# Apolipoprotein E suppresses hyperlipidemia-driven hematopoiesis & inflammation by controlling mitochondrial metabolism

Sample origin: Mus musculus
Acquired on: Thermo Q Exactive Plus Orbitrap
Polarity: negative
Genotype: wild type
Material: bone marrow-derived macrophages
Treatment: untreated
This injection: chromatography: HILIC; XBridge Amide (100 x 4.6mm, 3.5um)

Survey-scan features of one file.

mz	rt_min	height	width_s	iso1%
333.084	15.34	4.5e4	10	-
252.999	15.37	1.2e5	10	-
307.152	15.40	2.0e5	24	-
140.671	15.40	1.3e5	26	-
118.766	15.40	6.6e4	63	-
60.020	15.40	5.2e4	14	-
61.020	15.43	5.7e4	38	-
125.900	15.49	9.1e4	15	-
141.064	15.51	5.6e4	22	-
76.970	15.54	6.1e4	78	-
140.973	15.54	4.6e4	17	-
140.012	15.57	7.9e5	26	-
125.900	15.60	7.6e4	9	-
130.958	15.66	1.0e6	9	-
122.025	15.66	8.6e4	21	-
402.012	15.69	7.5e4	17	-
240.485	15.69	5.8e4	12	-
481.978	15.71	1.9e5	16	-
141.011	15.71	1.7e5	60	-
154.602	15.71	8.2e4	47	-
130.957	15.74	1.0e6	14	-
158.912	15.74	1.1e5	28	-
125.900	15.74	7.9e4	12	-
278.010	15.74	5.9e4	21	-
141.192	15.77	1.6e5	7	-
155.203	15.77	1.1e5	7	-
140.844	15.77	6.4e4	12	-
76.970	15.77	5.6e4	14	-
88.851	15.77	5.1e4	52	-
60.020	15.83	6.1e4	16	-
125.900	15.92	9.8e4	33	-
156.986	15.92	4.2e4	55	-
252.925	15.95	4.2e4	104	-
130.957	15.98	1.1e6	36	-
278.011	15.98	4.8e4	16	-
543.965	15.98	4.6e4	10	-
521.984	16.00	2.3e5	16	-
442.018	16.00	1.1e5	19	-
301.484	16.00	6.2e4	16	-
119.305	16.03	6.0e4	31	-
154.995	16.06	1.2e5	126	-
119.031	16.09	8.3e4	102	-
338.989	16.12	1.0e5	47	-
598.184	16.12	9.4e4	10	68
140.842	16.18	1.4e5	14	-
118.767	16.18	6.0e4	50	-
61.020	16.18	5.4e4	9	-
60.020	16.24	5.2e4	28	-
158.912	16.29	9.9e4	23	-
94.925	16.38	1.5e5	24	-
141.365	16.38	1.3e5	19	-
155.403	16.38	8.6e4	68	-
140.672	16.38	7.8e4	5	-
76.970	16.38	7.0e4	40	-
119.305	16.38	6.6e4	28	-
119.947	16.38	6.5e4	83	-
158.995	16.38	6.2e4	76	-
110.899	16.38	4.5e4	26	-
141.012	16.41	1.5e5	26	-
154.995	16.41	1.1e5	70	-
119.031	16.44	7.5e4	56	-
574.693	16.47	4.7e4	9	-
125.900	16.50	1.1e5	38	-
135.020	16.50	6.1e4	24	-
544.680	16.50	5.2e4	12	-
130.957	16.58	1.1e6	17	-
158.912	16.58	1.1e5	26	-
334.939	16.58	6.8e4	113	-
76.970	16.58	6.3e4	26	-
323.147	16.64	9.2e4	24	-
61.020	16.64	5.7e4	63	-
311.902	16.67	8.1e4	101	-
312.899	16.70	5.3e4	121	-
60.020	16.70	5.2e4	31	-
122.025	16.73	8.2e4	40	-
442.867	16.73	6.3e4	101	-
76.970	16.76	6.7e4	14	-
370.924	16.79	4.6e4	107	-
310.902	16.81	3.4e5	121	-
141.366	16.81	1.0e5	40	-
154.997	16.81	9.8e4	9	-
198.909	16.87	7.4e4	14	-
125.900	16.93	9.7e4	23	-
370.870	16.99	1.2e5	109	28
310.957	16.99	8.3e4	113	-
336.899	16.99	8.3e4	140	-
278.010	16.99	5.5e4	33	-
76.970	16.99	5.5e4	17	-
292.892	17.05	9.0e4	111	-
118.766	17.05	6.4e4	58	-
154.602	17.08	8.3e4	21	-
140.844	17.13	5.1e4	42	-
134.895	17.16	8.2e5	14	-
158.912	17.16	1.2e5	26	-
76.970	17.16	8.0e4	26	-
122.025	17.16	7.1e4	21	-
60.020	17.16	5.4e4	44	-
137.892	17.16	4.3e4	19	-
140.671	17.19	1.0e5	47	-
133.053	17.28	1.5e5	28	-
